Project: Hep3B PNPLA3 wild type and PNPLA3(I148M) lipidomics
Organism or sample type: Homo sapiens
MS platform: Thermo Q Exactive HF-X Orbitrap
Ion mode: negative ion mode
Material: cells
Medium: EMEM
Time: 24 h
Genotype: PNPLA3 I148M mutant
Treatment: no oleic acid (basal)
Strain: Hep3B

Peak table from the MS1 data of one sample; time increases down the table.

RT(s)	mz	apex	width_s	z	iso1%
161	373.2594	6.6e4	11	-	-
161	1101.7820	5.1e4	7	-	-
161	207.0882	5.0e4	22	-	-
162	703.3480	4.7e4	12	-	-
163	512.3625	1.0e5	8	-	-
163	634.3338	7.0e4	12	-	-
163	599.2176	6.5e4	8	-	-
163	288.2926	6.1e4	10	-	-
163	401.0823	5.8e4	26	-	-
163	573.6467	5.3e4	5	-	-
163	203.0596	4.9e4	27	-	-
163	537.3277	4.4e4	10	-	-
164	506.3248	3.2e5	12	1	32
164	641.3772	2.3e5	10	1	38
164	271.0158	1.7e5	28	-	-
164	574.4205	4.6e4	7	-	-
164	212.9645	4.1e4	47	-	-
165	281.2486	5.8e4	13	-	-
166	484.3313	3.9e5	7	-	-
166	638.3672	5.2e4	13	-	-
166	621.3118	3.9e4	4	-	-
167	553.3245	1.5e5	7	1	26
167	546.2813	1.3e5	7	-	-
169	232.9862	2.1e5	26	-	-
169	491.2623	2.1e5	13	1	25
169	214.4738	4.4e4	7	-	-
169	555.1548	4.2e4	6	-	-
171	413.2461	5.1e4	13	-	-
172	423.2751	7.8e4	15	-	-
175	681.2966	4.2e4	9	1	29
176	301.2171	4.0e4	12	-	-
178	339.2326	1.0e5	13	1	28
181	524.3357	1.4e5	12	1	29
186	436.2832	1.3e5	8	1	28
187	599.3202	1.0e5	6	1	33
188	526.3515	1.4e5	12	1	29
189	511.3040	1.5e5	7	1	29
191	438.2990	5.4e4	8	1	27
192	494.3251	5.7e4	12	1	27
194	271.2279	1.5e5	8	1	21
195	537.3198	4.9e4	8	1	31
197	462.2990	4.1e4	9	1	30
199	580.3621	6.1e4	11	1	34
199	552.3675	4.4e4	13	1	39
199	664.4195	4.3e4	9	1	36
203	492.3096	6.0e4	8	1	33
206	511.3040	8.1e4	7	1	28
207	599.2178	6.5e4	8	1	33
208	327.1268	6.1e4	12	-	-
209	327.2329	3.0e5	12	1	26
209	297.2434	5.8e4	12	1	22
217	555.1549	6.7e4	7	1	34
219	398.1401	4.1e4	12	1	27
221	353.1425	8.1e4	12	1	28
221	253.2171	7.5e4	10	1	21
227	303.2329	1.7e5	11	1	21
228	694.4302	1.7e5	21	1	40
228	443.2625	7.0e4	14	1	20
229	368.9614	5.1e4	23	-	-
230	375.2752	5.8e4	7	-	-
233	348.9540	5.0e4	23	-	-
233	514.8928	4.4e4	8	-	-
235	228.9054	7.9e4	70	-	-
235	387.1030	4.2e4	21	-	-
235	455.2824	4.0e4	5	-	-
237	902.2821	4.4e4	5	-	-
238	636.3493	3.6e5	12	-	-
238	271.0159	2.0e5	38	-	-
238	555.1544	8.8e4	6	1	58
238	299.9189	8.1e4	19	-	-
238	233.9303	4.9e4	18	-	-
238	720.4459	4.1e4	18	-	-
239	772.3241	7.0e4	15	-	-
240	704.3368	1.0e5	14	1	30
240	1091.7246	9.5e4	10	1	60
240	698.3199	7.6e4	14	-	-
240	572.3313	4.6e4	11	-	-
240	329.2485	4.4e4	12	-	-
240	564.4330	4.3e4	12	-	-
240	239.0922	4.3e4	8	-	-
241	637.3530	1.1e5	13	-	-
241	568.6124	7.1e4	9	-	-
241	207.0883	6.5e4	13	-	-
241	429.2825	4.9e4	6	-	-
241	568.1223	4.6e4	12	-	-
241	407.1684	4.1e4	10	-	-
242	212.9787	3.9e5	31	-	-
242	469.2779	2.7e5	15	1	22
242	610.2670	8.0e4	8	-	-
242	344.9789	4.7e4	24	-	-
243	401.2905	2.3e5	8	1	24
243	1003.6727	1.4e5	7	1	59
243	283.2641	1.4e5	9	1	23
243	214.4758	1.2e5	8	-	-
243	391.2623	5.5e4	14	-	-
243	473.2821	5.4e4	5	-	-
243	215.1285	4.8e4	6	-	-
244	594.3775	3.5e5	11	1	36
244	384.9351	1.6e5	34	-	-
244	616.2842	1.1e5	7	-	-
244	961.6256	9.5e4	5	-	-
244	264.9344	6.0e4	16	-	-
244	279.2329	5.7e4	8	-	-
244	430.0688	5.2e4	10	-	-
244	262.0744	4.1e4	6	-	-
244	746.2416	4.0e4	6	-	-
244	221.1541	3.9e4	7	-	-
245	232.9862	3.3e5	22	-	-
245	684.2716	5.5e4	9	-	-
245	477.2568	4.4e4	7	-	-
245	212.8814	4.4e4	8	-	-
247	348.9537	7.4e4	5	-	-
272	582.3776	6.2e4	14	-	-
283	552.3671	7.4e4	17	1	32
288	464.3144	3.0e5	8	1	27
290	249.9779	2.3e5	4	1	8
290	207.9307	7.3e4	4	-	-
290	233.9303	6.7e4	4	-	-
290	222.8778	6.5e4	73	-	-
290	232.9312	4.1e4	4	-	-
294	554.3827	8.1e4	14	1	33
295	466.3303	7.0e4	10	1	30
296	582.3777	1.6e5	14	1	32
296	299.2591	9.2e4	8	1	17
302	494.3252	8.5e4	7	1	32
310	635.4165	8.8e4	8	1	37
313	400.1555	6.9e4	13	-	-
316	232.9863	2.1e5	26	-	-
316	301.2382	5.2e4	9	-	-
317	355.1581	2.0e5	14	1	20
317	316.9477	1.8e5	23	-	-
317	514.8929	1.0e5	20	-	-
317	520.9097	9.4e4	26	-	-
317	300.9749	7.3e4	24	-	-
317	304.9139	6.5e4	26	-	-
317	239.0922	5.8e4	14	-	-
317	221.1543	5.6e4	18	-	-
317	372.9013	5.1e4	22	-	-
317	644.8509	4.6e4	11	-	-
317	717.6122	4.2e4	23	-	-
317	566.9053	4.1e4	11	-	-
317	618.8515	4.0e4	17	-	-
318	255.2327	3.9e5	6	1	21
318	293.1758	2.4e5	9	1	25
318	481.3321	1.5e5	6	1	36
318	473.2822	1.5e5	8	1	29
318	371.1530	1.5e5	7	1	17
318	378.9182	1.4e5	25	-	-
318	743.5946	1.1e5	9	1	43
318	446.9054	1.1e5	24	-	-
318	829.5923	6.1e4	17	-	-
318	242.9944	5.3e4	19	-	-
318	766.6212	5.2e4	16	-	-
318	507.1277	5.0e4	4	-	-
318	288.9365	4.8e4	21	-	-
319	811.5823	1.7e5	25	-	-
319	452.9226	9.1e4	23	-	-
319	207.0883	7.9e4	23	-	-
319	368.9613	7.4e4	26	-	-
319	214.4756	7.2e4	9	-	-
319	409.3110	6.2e4	10	-	-
319	271.2279	4.5e4	29	-	-
319	236.1050	4.3e4	19	-	-
319	857.5702	4.3e4	13	1	80
319	299.9189	4.0e4	26	-	-
319	297.2433	3.9e4	33	-	-
319	791.6135	3.8e4	23	-	-
320	839.6188	2.1e5	22	-	-
320	264.9343	1.2e5	22	-	-
320	743.6354	8.6e4	25	-	-
320	440.8886	7.0e4	19	-	-
320	582.8805	6.9e4	21	-	-
320	333.0952	5.4e4	21	-	-
320	407.1686	4.9e4	24	-	-
320	385.9385	4.5e4	24	-	-
320	277.1446	4.3e4	5	-	-
320	492.8991	3.9e4	15	-	-
321	816.6071	9.9e4	25	-	-
323	760.5860	5.9e4	14	-	-
325	716.6158	4.1e4	17	-	-
325	381.1738	2.1e5	13	1	32
325	210.8836	6.1e4	26	-	-
325	862.5947	5.5e4	17	-	-
325	344.9789	4.6e4	26	-	-
326	735.5818	2.4e5	26	1	48
326	397.1686	1.6e5	11	-	-
326	294.9500	1.1e5	24	-	-
326	812.5854	9.0e4	26	-	-
326	508.8759	6.0e4	25	-	-
326	533.1431	4.1e4	11	-	-
327	742.6320	2.2e5	25	-	-
327	840.6217	1.3e5	24	1	36
327	310.9310	1.1e5	25	-	-
327	715.6129	8.6e4	23	-	-
327	349.2361	4.9e4	8	-	-
328	214.4728	6.7e4	10	-	-
328	563.5044	5.6e4	6	-	-
328	576.8635	4.8e4	20	-	-
328	637.4323	4.6e4	7	-	-
328	348.9539	4.6e4	30	-	-
